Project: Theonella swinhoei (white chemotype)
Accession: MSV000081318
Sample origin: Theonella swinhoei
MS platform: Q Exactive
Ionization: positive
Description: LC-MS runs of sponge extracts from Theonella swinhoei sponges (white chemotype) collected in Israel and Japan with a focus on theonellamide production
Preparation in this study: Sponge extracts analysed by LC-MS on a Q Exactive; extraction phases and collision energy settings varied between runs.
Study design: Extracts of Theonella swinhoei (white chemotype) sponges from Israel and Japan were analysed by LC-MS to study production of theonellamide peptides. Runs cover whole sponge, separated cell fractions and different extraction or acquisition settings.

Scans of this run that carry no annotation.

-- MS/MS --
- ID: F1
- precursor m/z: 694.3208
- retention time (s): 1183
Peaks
51.0067(4) / 69.0709(9) / 105.0341(25) / 139.0907(6) / 169.9146(6) / 191.1062(100) / 192.1110(9) / 299.3055(6)
315.3340(8) / 321.1709(25) / 357.1314(6) / 383.1145(10) / 425.1940(10) / 469.1822(10) / 555.2618(23)

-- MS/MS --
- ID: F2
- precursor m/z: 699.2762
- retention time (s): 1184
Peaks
92.1004(13) / 97.0666(5) / 99.9865(6) / 154.1257(5) / 274.8232(6) / 275.2340(6) / 416.8767(7) / 420.7441(6)
436.2984(7) / 450.4434(6) / 607.4013(8) / 682.7233(6) / 699.2765(100)

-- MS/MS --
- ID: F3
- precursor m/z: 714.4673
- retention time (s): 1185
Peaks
92.1064(1) / 141.0658(2) / 159.0764(20) / 307.1284(100) / 308.1314(14) / 325.1390(14) / 326.1440(1) / 363.1916(15)
364.1948(1) / 455.1796(14) / 456.1844(3) / 473.1913(73) / 474.1946(18)

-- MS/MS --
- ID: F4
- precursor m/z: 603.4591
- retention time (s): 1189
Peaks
63.9222(2) / 112.0977(2) / 124.9921(2) / 212.1287(2) / 291.1930(29) / 292.1972(3) / 347.2201(15) / 387.0768(2)
461.2036(2) / 603.4594(100)

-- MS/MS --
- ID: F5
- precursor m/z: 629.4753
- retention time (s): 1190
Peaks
52.0249(6) / 89.0602(12) / 116.1494(6) / 132.1000(6) / 319.2238(32) / 330.7498(6) / 485.3438(28) / 629.4742(100)

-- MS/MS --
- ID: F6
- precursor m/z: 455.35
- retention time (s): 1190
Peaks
81.0704(2) / 92.1066(2) / 93.0703(3) / 95.0860(5) / 105.0702(3) / 107.0856(2) / 109.1016(3) / 121.1012(2)
147.1167(2) / 195.1011(2) / 196.0732(2) / 197.0806(100) / 198.0841(10) / 223.0956(2) / 231.1008(2) / 237.1115(11)
251.1269(3) / 369.2002(3)

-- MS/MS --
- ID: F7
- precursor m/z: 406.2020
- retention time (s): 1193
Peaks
94.0659(1) / 119.0606(2) / 149.0232(1) / 169.1010(1) / 195.0913(5) / 212.1179(100) / 213.1216(12) / 280.1823(1)
281.1892(2) / 313.1436(7) / 314.1474(1) / 406.2020(24)

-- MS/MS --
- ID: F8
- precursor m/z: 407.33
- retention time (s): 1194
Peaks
89.0602(7) / 92.1060(3) / 95.0859(2) / 133.0860(6) / 149.0237(1) / 163.0971(2) / 195.0920(2) / 195.1224(13)
209.1010(2) / 212.1180(100) / 213.1209(20) / 263.1793(2) / 280.1828(2) / 281.1897(3) / 282.1954(2) / 313.1444(7)
314.1482(2) / 407.3302(32)

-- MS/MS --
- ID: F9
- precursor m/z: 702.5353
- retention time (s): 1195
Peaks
89.0602(100) / 92.0998(21) / 110.9616(6) / 133.0855(81) / 138.0614(6) / 150.8324(5) / 177.1127(25) / 221.8822(7)

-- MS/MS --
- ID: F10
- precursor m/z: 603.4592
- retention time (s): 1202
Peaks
97.8868(1) / 291.1927(29) / 292.1967(2) / 313.2715(1) / 320.6721(1) / 347.2184(21) / 348.2226(2) / 358.0278(1)
381.0078(1) / 603.4587(100)

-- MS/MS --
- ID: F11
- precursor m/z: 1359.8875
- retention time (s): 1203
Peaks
354.8125(2) / 362.1304(3) / 387.7628(3) / 414.6637(3) / 472.1800(3) / 691.4452(11) / 1359.8895(100)

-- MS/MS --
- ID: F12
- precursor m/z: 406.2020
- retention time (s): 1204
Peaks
74.0972(1) / 94.0655(3) / 149.0232(3) / 195.0911(4) / 212.1180(100) / 213.1215(12) / 237.1468(1) / 313.1441(8)
314.1472(2) / 406.2024(26)

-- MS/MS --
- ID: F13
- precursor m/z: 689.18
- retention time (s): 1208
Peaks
109.1014(8) / 223.0634(39) / 224.0649(10) / 225.0421(9) / 225.0627(11) / 297.0815(7) / 299.0604(68) / 300.0622(35)
301.0584(51) / 316.8841(7) / 355.0685(50) / 356.0715(48) / 357.0677(100) / 358.0668(24) / 363.9189(7) / 397.2178(9)
431.0858(10) / 549.4860(64)

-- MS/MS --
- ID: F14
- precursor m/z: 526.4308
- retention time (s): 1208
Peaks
57.0707(1) / 71.0862(5) / 85.1015(2) / 87.0444(2) / 89.0602(100) / 90.0635(5) / 107.0707(2) / 133.0859(98)
134.0896(6) / 137.9397(1) / 177.1119(28) / 178.1162(1) / 221.1380(2) / 239.1488(5) / 283.1755(5) / 327.2004(20)
328.2048(4) / 385.0290(1)

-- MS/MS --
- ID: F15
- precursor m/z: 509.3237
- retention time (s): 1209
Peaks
98.0747(3) / 104.1073(17) / 184.0733(36) / 485.8977(3) / 509.3221(100)

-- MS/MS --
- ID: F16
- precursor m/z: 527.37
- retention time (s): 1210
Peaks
85.1018(1) / 89.0602(80) / 90.0637(2) / 108.9437(1) / 120.1571(1) / 133.0859(100) / 134.0893(9) / 177.1120(29)
178.1154(3) / 197.0803(3) / 221.1382(7) / 239.1485(5) / 283.1745(8) / 327.2002(48) / 328.2041(11) / 330.1546(2)
527.3749(39)

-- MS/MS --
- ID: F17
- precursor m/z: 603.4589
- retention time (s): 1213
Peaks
75.0148(1) / 92.0990(2) / 105.8464(1) / 291.1925(28) / 292.1964(2) / 313.2751(2) / 345.0175(1) / 347.2184(18)
348.2224(4) / 603.4587(100)

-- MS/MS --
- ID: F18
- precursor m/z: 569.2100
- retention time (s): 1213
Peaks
85.1017(2) / 87.0445(1) / 89.0602(33) / 117.0910(2) / 133.0859(46) / 177.1120(19) / 183.2113(1) / 191.1059(6)
211.7538(1) / 221.1382(3) / 271.2627(1) / 283.1750(1) / 327.2003(2) / 371.2269(18) / 403.6772(1) / 427.1532(1)
553.4266(1) / 569.2136(100)

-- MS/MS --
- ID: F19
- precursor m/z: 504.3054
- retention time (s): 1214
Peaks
70.0597(3) / 72.0817(5) / 81.0706(3) / 104.1072(5) / 120.9666(5) / 327.2867(14) / 429.2371(19) / 447.2466(100)
448.2518(24)

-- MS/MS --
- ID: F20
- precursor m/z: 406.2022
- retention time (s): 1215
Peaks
92.1059(2) / 94.0658(1) / 119.0605(1) / 195.0913(4) / 212.1180(100) / 213.1212(12) / 313.1433(9) / 319.1867(1)
406.2034(23)

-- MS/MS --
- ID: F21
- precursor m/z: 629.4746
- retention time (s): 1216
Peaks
53.0190(5) / 72.8915(5) / 89.0604(8) / 91.8731(5) / 129.8764(5) / 319.2245(29) / 384.1100(6) / 431.8950(6)
478.6758(5) / 552.0397(6) / 553.2188(12) / 629.4752(100)

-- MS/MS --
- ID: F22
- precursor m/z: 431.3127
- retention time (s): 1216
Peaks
54.0769(5) / 89.0599(12) / 280.8316(6) / 370.7855(6) / 408.4100(6) / 431.3121(100)

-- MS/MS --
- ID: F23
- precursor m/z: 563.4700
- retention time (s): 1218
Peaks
105.0341(12) / 191.1064(100) / 251.2019(3) / 308.7533(3) / 340.2662(3) / 357.1345(4) / 425.1965(36) / 485.8699(3)
495.3463(16) / 496.3481(7) / 503.2430(72) / 504.2436(27) / 531.2397(66) / 532.2391(24) / 563.4658(3)

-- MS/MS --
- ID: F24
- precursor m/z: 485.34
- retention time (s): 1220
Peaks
85.0289(4) / 89.0602(5) / 90.0633(3) / 133.0858(5) / 285.1810(4) / 313.2737(6) / 467.3105(3) / 485.3440(100)

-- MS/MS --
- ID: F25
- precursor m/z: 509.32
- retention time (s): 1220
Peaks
91.9894(3) / 96.9533(3) / 96.9956(6) / 104.1073(22) / 184.0732(35) / 429.3165(4) / 490.3265(4) / 509.3216(100)

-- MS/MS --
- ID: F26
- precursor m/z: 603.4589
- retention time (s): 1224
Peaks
145.9037(1) / 193.0231(1) / 199.0426(1) / 291.1929(30) / 292.1954(5) / 293.2073(1) / 313.2733(4) / 347.2182(21)
348.2235(2) / 464.2601(1) / 547.0643(1) / 589.4089(1) / 603.4582(100)

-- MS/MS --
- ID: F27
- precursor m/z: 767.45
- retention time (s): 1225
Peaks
109.1017(10) / 170.9423(6) / 200.9151(5) / 206.2218(6) / 234.2788(5) / 504.3239(6) / 577.5195(100) / 577.6028(10)
578.5220(61) / 579.5233(12) / 679.3945(38) / 680.3953(22) / 767.4523(11)

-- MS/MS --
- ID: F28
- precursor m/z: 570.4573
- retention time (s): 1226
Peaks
71.0862(2) / 89.0602(100) / 90.0635(2) / 92.9525(2) / 107.0704(2) / 133.0859(94) / 134.0899(2) / 177.1120(30)
181.7794(2) / 221.1381(4) / 283.1761(3) / 327.2006(2) / 371.2266(12) / 372.2331(2) / 391.7950(2)

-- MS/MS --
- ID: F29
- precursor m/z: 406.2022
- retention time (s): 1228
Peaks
66.0607(1) / 195.0927(5) / 212.1180(100) / 213.1217(12) / 245.0352(1) / 313.1438(9) / 314.1461(1) / 384.0058(1)
398.8058(1) / 406.2017(24)

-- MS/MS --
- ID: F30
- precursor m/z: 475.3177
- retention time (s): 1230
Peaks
107.9659(6) / 174.1687(6) / 330.2159(7) / 363.1706(14) / 370.7765(7) / 408.2779(6) / 419.2514(28) / 475.3172(100)

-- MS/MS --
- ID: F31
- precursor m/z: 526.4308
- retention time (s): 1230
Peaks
71.0863(2) / 74.0970(2) / 85.1016(1) / 89.0602(100) / 90.0634(2) / 107.0706(3) / 133.0858(100) / 134.0895(7)
177.1118(26) / 221.1386(3) / 239.1495(3) / 241.7753(2) / 283.1731(3) / 327.2002(21) / 328.2050(6) / 385.4067(2)
431.2079(2) / 501.2543(2)

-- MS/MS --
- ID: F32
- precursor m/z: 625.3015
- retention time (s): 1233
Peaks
82.0880(4) / 92.1062(9) / 151.9281(4) / 235.2228(4) / 247.1390(4) / 247.9609(4) / 486.7011(4) / 551.2657(4)
552.2737(15) / 553.2767(4) / 565.2797(18) / 566.2836(6) / 607.4196(4) / 625.2996(100)

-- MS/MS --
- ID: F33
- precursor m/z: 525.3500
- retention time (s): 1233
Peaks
85.0286(3) / 85.1013(3) / 88.9756(2) / 89.0602(80) / 112.8561(2) / 128.9680(2) / 133.0859(100) / 177.1118(36)
239.1483(5) / 243.2743(2) / 283.1750(9) / 327.2006(60) / 333.0213(2) / 482.9748(2) / 525.3573(76)

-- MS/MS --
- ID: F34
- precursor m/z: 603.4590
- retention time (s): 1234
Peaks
138.0910(1) / 273.9998(1) / 291.1927(28) / 292.1956(5) / 313.2733(3) / 347.2187(18) / 348.2220(2) / 464.1580(1)
603.4592(100)

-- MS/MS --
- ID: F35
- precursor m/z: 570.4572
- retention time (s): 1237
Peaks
56.9621(4) / 61.9670(3) / 85.1016(4) / 89.0602(98) / 90.0635(4) / 92.0996(10) / 133.0859(100) / 177.1116(19)
371.2263(6)

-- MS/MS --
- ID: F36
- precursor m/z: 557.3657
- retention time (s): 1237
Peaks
89.0601(11) / 133.0858(4) / 177.1114(2) / 349.9135(2) / 557.3650(100)

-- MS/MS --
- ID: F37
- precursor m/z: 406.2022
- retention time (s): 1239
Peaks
94.0655(1) / 119.0611(2) / 149.0228(1) / 195.0915(5) / 212.1180(100) / 213.1214(14) / 313.1445(8) / 314.1463(2)
406.2028(26)

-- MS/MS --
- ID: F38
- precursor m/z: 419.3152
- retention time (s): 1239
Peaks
57.0706(37) / 71.0861(100) / 80.9485(4) / 85.1015(78) / 104.0227(4) / 107.9673(7) / 137.0957(4) / 149.0233(79)
171.1380(9) / 263.7161(6)

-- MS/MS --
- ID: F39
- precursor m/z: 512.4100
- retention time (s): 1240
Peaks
89.0605(70) / 120.9595(10) / 128.0079(10) / 133.0859(100) / 171.1903(12) / 177.1127(21) / 299.2173(12) / 327.2014(50)
471.2151(99) / 472.2196(17) / 494.3593(86) / 495.3617(23)

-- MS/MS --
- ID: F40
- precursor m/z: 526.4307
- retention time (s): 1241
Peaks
54.8979(3) / 59.0287(3) / 89.0601(100) / 96.0361(4) / 133.0858(79) / 134.0890(6) / 177.1123(27) / 218.9024(4)
240.9794(5) / 314.9936(4) / 327.2008(25)

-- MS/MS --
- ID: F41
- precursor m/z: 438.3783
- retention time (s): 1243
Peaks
57.0706(5) / 71.0862(4) / 85.1015(4) / 89.0602(100) / 107.0704(3) / 109.1016(3) / 121.1010(3) / 133.0858(89)
134.0890(8) / 151.0967(5) / 177.1118(22) / 195.1223(3) / 205.1211(3) / 237.1456(43) / 238.1486(12) / 239.1486(62)
240.1524(5) / 357.2611(5)

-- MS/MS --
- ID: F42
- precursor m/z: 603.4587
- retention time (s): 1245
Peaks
83.9923(1) / 243.0310(1) / 291.1924(32) / 291.2235(2) / 292.1945(2) / 313.2747(2) / 320.3309(1) / 347.2185(17)
348.2221(2) / 350.7144(1) / 441.3240(1) / 603.4585(100)

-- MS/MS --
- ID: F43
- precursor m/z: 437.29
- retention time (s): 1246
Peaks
71.0862(2) / 85.1015(2) / 87.0447(1) / 89.0602(34) / 107.0707(1) / 133.0858(33) / 151.0962(5) / 177.1121(8)
195.1227(5) / 237.1456(100) / 238.1490(13) / 239.1484(39) / 315.7788(1) / 357.2616(2) / 401.2636(4) / 419.2755(6)

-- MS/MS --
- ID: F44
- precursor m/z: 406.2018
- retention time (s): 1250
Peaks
92.1062(1) / 94.0655(3) / 149.0232(1) / 195.0920(3) / 212.1178(100) / 213.1213(13) / 313.1440(7) / 314.1469(2)
406.2024(25)

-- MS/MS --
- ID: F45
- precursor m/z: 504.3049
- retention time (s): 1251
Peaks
55.0288(3) / 57.9118(3) / 123.8995(3) / 217.8108(4) / 300.2235(3) / 327.2895(5) / 429.2346(8) / 447.2469(78)
448.2512(19) / 463.3171(100) / 464.3232(30)

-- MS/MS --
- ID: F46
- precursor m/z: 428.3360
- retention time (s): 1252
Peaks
81.0703(3) / 83.0859(2) / 95.0859(4) / 109.1014(3) / 135.1166(2) / 137.0594(14) / 179.1064(2) / 193.1220(2)
207.1382(2) / 249.1846(3) / 263.2008(2) / 315.2689(6) / 333.2778(5) / 343.2627(4) / 361.2729(100) / 362.2765(27)
379.2840(10) / 380.2860(3)

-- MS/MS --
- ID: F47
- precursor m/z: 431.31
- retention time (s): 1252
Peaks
83.8793(3) / 92.0995(6) / 179.2091(3) / 213.8771(3) / 229.9199(2) / 267.2669(3) / 363.2790(18) / 398.1806(3)
431.3120(100)

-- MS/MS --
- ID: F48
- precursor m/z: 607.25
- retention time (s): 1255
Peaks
92.1063(17) / 340.9996(5) / 353.2384(6) / 463.3037(6) / 471.2165(9) / 496.7605(6) / 501.2304(7) / 529.2197(11)
589.2416(27) / 590.2507(11) / 605.4724(21) / 607.2550(100)

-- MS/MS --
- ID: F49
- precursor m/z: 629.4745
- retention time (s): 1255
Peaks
56.9852(5) / 62.9987(5) / 80.0930(6) / 291.1932(12) / 319.2223(27) / 351.1378(6) / 515.2056(6) / 629.4738(100)

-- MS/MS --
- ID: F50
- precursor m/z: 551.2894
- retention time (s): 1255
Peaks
77.9881(4) / 111.8733(4) / 434.5232(5) / 523.6796(5) / 533.2784(100) / 534.2776(34) / 547.3780(6) / 551.2880(28)

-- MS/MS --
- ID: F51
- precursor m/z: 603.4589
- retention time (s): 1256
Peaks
59.9311(1) / 70.9847(1) / 99.8541(1) / 262.1414(1) / 291.1924(27) / 292.1962(3) / 313.2727(2) / 347.2180(17)
348.2228(2) / 408.8048(1) / 594.8967(1) / 603.4587(100)

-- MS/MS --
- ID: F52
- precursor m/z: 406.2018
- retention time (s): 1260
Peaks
94.0652(1) / 119.0604(2) / 195.0910(4) / 212.1178(100) / 213.1209(11) / 313.1443(8) / 314.1454(1) / 406.2021(24)

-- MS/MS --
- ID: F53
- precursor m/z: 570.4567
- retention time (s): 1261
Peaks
89.0602(100) / 92.1059(15) / 133.0859(79) / 177.1122(12) / 184.0721(9) / 298.0479(7) / 404.8885(7) / 484.1335(7)
530.2200(9)

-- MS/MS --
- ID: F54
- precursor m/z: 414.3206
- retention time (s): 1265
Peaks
81.0704(1) / 95.0859(2) / 109.1012(3) / 111.0443(2) / 135.1167(3) / 137.0594(11) / 149.1316(1) / 193.1212(2)
249.1834(1) / 259.2419(3) / 287.2349(6) / 305.2469(6) / 306.2523(2) / 315.2320(4) / 333.2418(100) / 334.2448(25)
351.2526(15) / 352.2555(5)

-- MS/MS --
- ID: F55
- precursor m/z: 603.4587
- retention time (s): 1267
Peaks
52.0510(1) / 78.9065(1) / 139.8291(1) / 291.1930(28) / 292.1962(5) / 313.2736(4) / 332.3118(1) / 347.2183(16)
348.2223(2) / 361.6741(1) / 441.3207(2) / 603.4586(100)

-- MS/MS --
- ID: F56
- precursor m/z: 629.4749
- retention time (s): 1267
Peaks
122.1274(6) / 263.7796(7) / 291.1919(14) / 319.2226(10) / 616.0872(7) / 629.4742(100)

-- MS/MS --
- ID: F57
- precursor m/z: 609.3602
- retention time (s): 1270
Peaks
96.9163(6) / 169.0469(6) / 241.7600(6) / 277.9340(6) / 353.1173(8) / 463.3002(25) / 564.9364(7) / 609.3594(100)

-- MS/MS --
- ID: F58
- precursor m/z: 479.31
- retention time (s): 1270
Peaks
92.0993(2) / 109.1014(2) / 133.0843(2) / 155.8110(2) / 216.8115(2) / 252.2426(2) / 391.2851(2) / 423.3735(4)
424.3761(2) / 461.4268(3) / 479.3058(100)

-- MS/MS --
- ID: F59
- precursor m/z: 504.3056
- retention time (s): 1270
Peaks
89.0602(6) / 92.1062(8) / 137.0176(4) / 147.0958(4) / 159.9701(4) / 170.1570(4) / 179.8545(4) / 262.0859(5)
327.2871(9) / 429.2373(10) / 430.2407(5) / 445.2742(5) / 447.2473(100) / 448.2503(18) / 461.2637(6) / 463.3171(74)
464.3222(23)

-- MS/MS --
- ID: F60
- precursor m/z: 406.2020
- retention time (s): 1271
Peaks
92.0994(1) / 95.0856(1) / 109.1015(1) / 119.0607(3) / 195.0916(3) / 212.1179(100) / 213.1212(12) / 313.1443(9)
314.1470(1) / 406.2032(24)

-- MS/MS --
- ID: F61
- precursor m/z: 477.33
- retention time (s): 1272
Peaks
73.9905(2) / 92.0997(7) / 114.1379(2) / 151.0774(3) / 159.1163(3) / 313.2722(4) / 365.0671(3) / 419.2518(34)
420.2568(14) / 441.3185(4) / 477.3355(100)

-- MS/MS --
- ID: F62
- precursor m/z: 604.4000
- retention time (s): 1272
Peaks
147.0642(4) / 185.0808(23) / 203.0906(5) / 291.1924(100) / 292.1960(22) / 313.2732(26) / 331.1390(7) / 347.2185(58)
348.2212(8) / 441.3203(72) / 442.3244(14) / 446.0431(4) / 526.3845(4)

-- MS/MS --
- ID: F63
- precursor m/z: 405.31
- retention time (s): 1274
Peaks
92.0996(2) / 169.8591(1) / 195.0916(1) / 212.1178(100) / 239.1429(1) / 279.1749(1) / 304.9346(1) / 313.1434(8)
391.6920(1) / 405.3112(4)

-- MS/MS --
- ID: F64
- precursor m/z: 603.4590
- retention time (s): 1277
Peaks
91.0551(1) / 92.0149(1) / 92.1074(2) / 150.9936(1) / 291.1924(31) / 291.2233(1) / 292.1974(5) / 293.2080(1)
313.2742(3) / 347.2182(17) / 348.2239(3) / 441.3221(1) / 603.4589(100)

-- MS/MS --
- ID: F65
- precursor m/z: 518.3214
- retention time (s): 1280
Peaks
55.0013(7) / 104.1073(100) / 113.0275(9) / 146.9813(38) / 195.0033(11) / 229.9095(9) / 313.2750(16) / 413.1203(12)
459.2429(75) / 460.2495(17) / 513.5134(10)

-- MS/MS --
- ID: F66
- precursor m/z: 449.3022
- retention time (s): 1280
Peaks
57.0065(3) / 70.0102(3) / 74.0971(5) / 85.1018(3) / 126.9948(3) / 133.1015(4) / 172.0699(4) / 176.8237(3)
285.8708(4) / 449.2981(100)

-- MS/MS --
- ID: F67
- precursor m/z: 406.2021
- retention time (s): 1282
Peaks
94.0655(3) / 119.0607(1) / 195.0912(5) / 212.1179(100) / 213.1213(11) / 313.1443(8) / 406.2027(25)

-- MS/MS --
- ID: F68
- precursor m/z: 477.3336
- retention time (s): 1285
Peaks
53.9603(5) / 81.0703(11) / 109.1013(14) / 133.0856(8) / 143.0694(8) / 170.0343(7) / 256.1986(7) / 419.2505(9)
477.3376(100)

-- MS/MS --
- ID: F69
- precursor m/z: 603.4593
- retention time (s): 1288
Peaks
174.2254(1) / 291.1926(29) / 292.1956(4) / 313.2743(3) / 347.2193(15) / 348.2235(4) / 603.4590(100)

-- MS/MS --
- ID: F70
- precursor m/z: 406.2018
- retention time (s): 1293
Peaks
119.0604(3) / 195.0907(5) / 212.1179(100) / 213.1213(14) / 313.1440(8) / 314.1439(1) / 406.2020(26)

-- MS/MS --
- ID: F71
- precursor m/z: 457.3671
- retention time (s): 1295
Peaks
57.0707(50) / 66.0220(51) / 80.9529(58) / 81.0704(91) / 83.0860(91) / 84.9240(53) / 85.1015(58) / 95.0862(70)
109.1020(72) / 111.1170(71) / 175.1114(79) / 421.3479(77) / 439.3601(100) / 440.3643(97)

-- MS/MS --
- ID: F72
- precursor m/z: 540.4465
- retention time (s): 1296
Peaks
72.9173(4) / 89.0602(100) / 92.1063(17) / 133.0859(91) / 177.1120(26) / 287.7118(4) / 303.7770(4) / 327.2002(23)

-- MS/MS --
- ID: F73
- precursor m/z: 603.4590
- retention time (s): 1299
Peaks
139.0559(1) / 291.1926(30) / 292.1962(2) / 313.2731(3) / 347.2197(13) / 374.3927(1) / 392.9741(1) / 485.3367(1)
603.4584(100)

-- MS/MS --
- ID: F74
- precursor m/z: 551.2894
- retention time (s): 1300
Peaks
53.9222(6) / 217.8797(7) / 355.3204(27) / 523.0259(9) / 533.2786(100) / 534.2834(31)
